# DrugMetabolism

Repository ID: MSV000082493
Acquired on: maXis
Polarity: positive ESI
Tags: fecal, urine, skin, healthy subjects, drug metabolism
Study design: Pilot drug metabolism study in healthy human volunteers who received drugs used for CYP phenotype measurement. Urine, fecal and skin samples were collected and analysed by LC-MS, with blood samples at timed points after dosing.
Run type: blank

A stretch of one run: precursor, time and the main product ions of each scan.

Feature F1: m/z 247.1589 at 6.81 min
<m_z>124.087 125.089 80.949 163.955 109.970 137.988 148.090</m_z>
<int>100 20 13 4 4 3 3</int>

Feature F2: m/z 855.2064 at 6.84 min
<m_z>855.207 371.104 373.100 299.077 372.105 355.073 445.124 356.071 357.067 285.010 431.096 224.063 520.134 446.122 447.120 359.055 359.027 852.230 430.088 191.002 297.085 358.071 223.075 817.216 361.021 374.103 376.222 517.412</m_z>
<int>100 9 7 6 5 5 5 4 3 3 3 3 3 3 3 3 2 2 2 2 2 2 2 2 2 2 2 2</int>

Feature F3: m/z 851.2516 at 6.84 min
<m_z>371.103 355.071 359.030 372.106 445.119 223.063 341.017 297.081 429.087 356.074 430.085 299.063 281.051 446.133 285.011 298.083 374.115 373.100 503.113 357.076 267.996 167.055 387.737 358.053 683.391 806.987 430.164 221.096</m_z>
<int>100 91 41 30 30 24 23 22 22 21 18 17 15 15 13 11 11 11 10 10 9 9 7 7 7 7 6 6</int>

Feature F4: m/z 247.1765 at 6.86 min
<m_z>124.087 80.949 184.898 213.882 217.889 148.092 119.027 83.061 206.136 228.210</m_z>
<int>100 30 10 10 9 9 7 7 6 5</int>

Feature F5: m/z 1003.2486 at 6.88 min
<m_z>1003.244 355.067 371.096 545.107 372.102 336.127 222.916 445.116 431.102 999.301 373.091 964.541 602.307 343.017 465.671 704.161 281.049 341.881 504.708 876.979 939.075 371.819 356.077 591.694 261.009 536.751 834.877 967.934</m_z>
<int>100 29 25 21 19 17 16 16 15 15 15 14 12 11 11 11 11 10 10 10 10 10 10 10 9 9 9 9</int>

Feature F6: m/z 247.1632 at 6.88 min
<m_z>124.087 80.946 124.119 206.141 148.091 205.990 106.070 125.890 125.975</m_z>
<int>100 15 12 11 11 10 9 6 4</int>

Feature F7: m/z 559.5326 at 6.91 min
<m_z>409.912 306.820 557.429 557.503 281.297 253.127 167.087 443.113 325.853 227.882 218.053 223.101 390.934 381.294 499.373 556.418 203.073 348.785 476.948 196.869 383.010 190.909 336.993 367.054 225.878 247.879 135.079 192.959</m_z>
<int>100 96 96 94 90 83 81 81 79 75 71 69 69 65 65 65 62 62 62 60 60 58 56 56 54 54 52 52</int>

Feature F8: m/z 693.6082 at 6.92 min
<m_z>693.613 675.598 677.600 501.177 249.924 247.168 676.609 634.954 278.801 653.118 450.068 145.023 261.994 123.047 339.139 243.948 326.728 591.367 478.062 407.952 601.402 651.674 256.814 522.963 454.978 344.759 627.913 396.194</m_z>
<int>100 11 8 7 6 6 6 6 6 6 5 5 5 5 5 5 5 5 4 4 4 4 4 4 4 4 3 3</int>

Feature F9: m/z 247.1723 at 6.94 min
<m_z>124.087 125.088 80.947 83.063 163.969 164.942 206.144 190.156 203.223 199.991 225.993 164.970 166.118 187.992 195.031</m_z>
<int>100 15 12 7 7 7 6 6 5 5 5 5 4 4 4</int>

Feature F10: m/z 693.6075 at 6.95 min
<m_z>675.599 439.318 677.608 321.284 190.900 353.274 192.967 344.774 526.264 368.778 616.653 227.102 208.885 515.011 340.923 678.602 82.944 318.699 356.751 218.928 591.951 635.448 206.892 318.922 345.219 348.927 401.206 629.392</m_z>
<int>100 71 57 53 51 51 46 41 39 38 38 37 36 36 35 35 34 32 32 31 31 31 30 30 30 30 30 29</int>

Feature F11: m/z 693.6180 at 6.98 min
<m_z>693.615 675.605 268.958 498.439 691.515 233.930 636.347 676.583 489.008 586.978 677.599 181.959 240.936 650.844 676.615 231.098 436.972 377.836 691.469 321.071 270.769 179.992 263.919 281.011 484.786 497.389 510.865 678.605</m_z>
<int>100 12 6 5 4 4 4 4 4 4 4 4 4 4 4 3 3 3 3 3 3 3 3 3 3 3 3 3</int>

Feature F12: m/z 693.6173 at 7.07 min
<m_z>693.610 676.616 675.607 222.981 196.866 214.120 162.019 80.947 268.966 343.235 226.952 523.594 535.010 575.760 690.429 165.932 369.877 304.125 460.987 291.920 330.929 677.647 206.890 216.923 255.028 274.885 608.973 400.958</m_z>
<int>100 10 9 7 6 6 6 6 6 5 5 5 5 5 5 5 5 4 4 4 4 4 4 4 4 4 4 4</int>

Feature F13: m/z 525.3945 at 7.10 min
<m_z>525.394 522.599 523.589 503.371 216.931 322.138 218.957 223.887 190.908 213.990 277.980 153.018 200.862 174.989 405.090 271.322 264.851 356.864 361.131 90.979 336.975 165.926 485.097 371.199 381.287 276.991 295.092 353.150</m_z>
<int>100 66 16 12 11 11 11 10 10 9 9 9 9 9 9 8 8 8 8 7 7 7 7 6 6 6 6 6</int>

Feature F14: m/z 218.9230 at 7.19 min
<m_z>82.944 80.947 176.949 83.020 90.977 135.924 177.143 183.963 158.154 161.972 137.924 98.919 217.099 134.934 177.959 178.949 192.998 179.985 213.984 80.927 200.970 194.964 162.994 137.054 194.997 202.099 153.937</m_z>
<int>100 62 28 22 21 18 13 11 11 10 9 9 9 9 8 8 8 8 8 7 7 7 7 6 6 6 4</int>

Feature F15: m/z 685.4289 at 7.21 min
<m_z>685.433 80.947 429.096 569.378 518.995 570.389 355.068 184.893 647.008 380.816 216.896 609.395 550.625 266.849 415.248 348.922 350.733 459.822 472.968 497.265 101.058 533.602 637.099 132.991 536.945 571.383 282.049 597.107</m_z>
<int>100 14 14 11 9 8 8 7 7 7 7 7 6 6 6 6 6 6 6 6 6 6 6 6 6 6 5 5</int>

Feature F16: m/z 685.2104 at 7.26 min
<m_z>198.863 302.030 429.107 536.051 422.751 206.882 243.947 393.821 489.750 545.031 253.152 311.166 216.916 264.856 318.898 430.101 348.942 87.041 400.966 412.986 444.326 514.987 336.991 332.990 417.825 499.972 567.952 363.991</m_z>
<int>100 79 72 60 58 57 54 54 54 54 52 52 51 51 51 51 49 48 48 48 48 48 46 45 45 45 45 43</int>

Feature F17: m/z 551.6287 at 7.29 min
<m_z>551.633 465.789 413.172 270.804 122.023 505.215 158.965 548.456 225.886 96.920 432.974 294.940 422.880 495.008 227.950 241.177 336.987 549.313 517.237 385.033 548.346 330.930 427.936 548.961 192.004 228.872 254.827 315.023</m_z>
<int>100 15 11 11 10 10 10 9 9 9 9 8 8 8 8 8 8 8 7 7 7 7 7 6 6 6 6 6</int>

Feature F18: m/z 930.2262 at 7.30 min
<m_z>930.231 371.103 445.120 927.126 301.068 343.021 341.018 861.112 918.305 207.088 569.739 261.025 928.003 437.896 565.379 599.126 574.873 927.287 598.719 694.741 732.610 342.862 418.988 446.119 638.881 670.959 208.025 309.900</m_z>
<int>100 14 11 11 10 10 9 9 8 8 8 8 8 8 8 8 8 8 7 7 7 7 7 7 7 7 7 7</int>

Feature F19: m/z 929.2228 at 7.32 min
<m_z>929.223 372.099 266.998 262.984 359.033 111.122 371.098 216.921 250.964 267.737 80.947 285.007 329.171 373.123 429.091 890.616 479.152 567.049 148.063 264.828 446.888 763.946 518.746 669.768 355.065 891.880 616.972 243.945</m_z>
<int>100 16 15 13 13 12 12 12 12 12 11 11 11 10 10 10 10 10 9 9 9 9 9 9 8 8 8 8</int>

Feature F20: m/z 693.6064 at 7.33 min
<m_z>693.613 675.603 676.605 440.319 677.587 439.311 691.476 676.553 392.792 476.846 243.084 336.918 172.009 337.011 460.924 671.979 611.292 498.068 196.014 381.210 679.487 520.424 527.806 638.146 235.056 264.854 690.466 325.949</m_z>
<int>100 63 51 27 27 19 19 15 14 14 13 13 12 12 11 11 10 10 10 10 10 9 9 9 9 9 9 9</int>

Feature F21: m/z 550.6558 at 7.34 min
<m_z>298.351 80.952 401.083 366.960 216.929 240.969 218.922 363.822 137.057 299.123 363.799 182.968 365.849 186.825 140.905 200.869 203.916 323.308 414.978 187.956 208.898 216.894 547.504 423.237 184.889 250.926 296.329 360.961</m_z>
<int>100 96 73 64 61 59 54 51 50 49 49 44 44 43 41 41 41 41 40 39 39 39 39 37 36 36 36 36</int>

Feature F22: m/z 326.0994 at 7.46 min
<m_z>326.099 296.049 271.071 268.055 299.070 310.082 311.080 285.071 284.324 267.056 172.167 227.094 140.905 314.053 247.083 243.881 150.078 298.065 314.090 223.040 269.052 324.262 241.042 177.111 285.149 308.228 313.054 255.116</m_z>
<int>100 45 36 28 24 21 19 15 12 10 9 9 8 8 8 8 7 7 7 7 7 7 7 6 6 6 6 6</int>

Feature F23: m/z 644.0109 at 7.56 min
<m_z>644.008 426.248 326.885 244.919 365.785 558.224 581.961 461.809 264.896 358.020 359.933 479.727 515.758 567.970 581.734 452.730 641.345 529.792 389.757</m_z>
<int>100 14 11 10 10 8 7 6 6 6 6 6 6 6 6 5 5 5 4</int>

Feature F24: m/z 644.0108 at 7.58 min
<m_z>644.015 274.827 509.183 138.050 556.218 305.883 451.227 487.693 208.951 588.757 196.882 494.748 558.792 349.806 512.667 560.627 374.763</m_z>
<int>100 16 14 12 11 10 9 9 8 8 7 6 6 6 6 6 5</int>
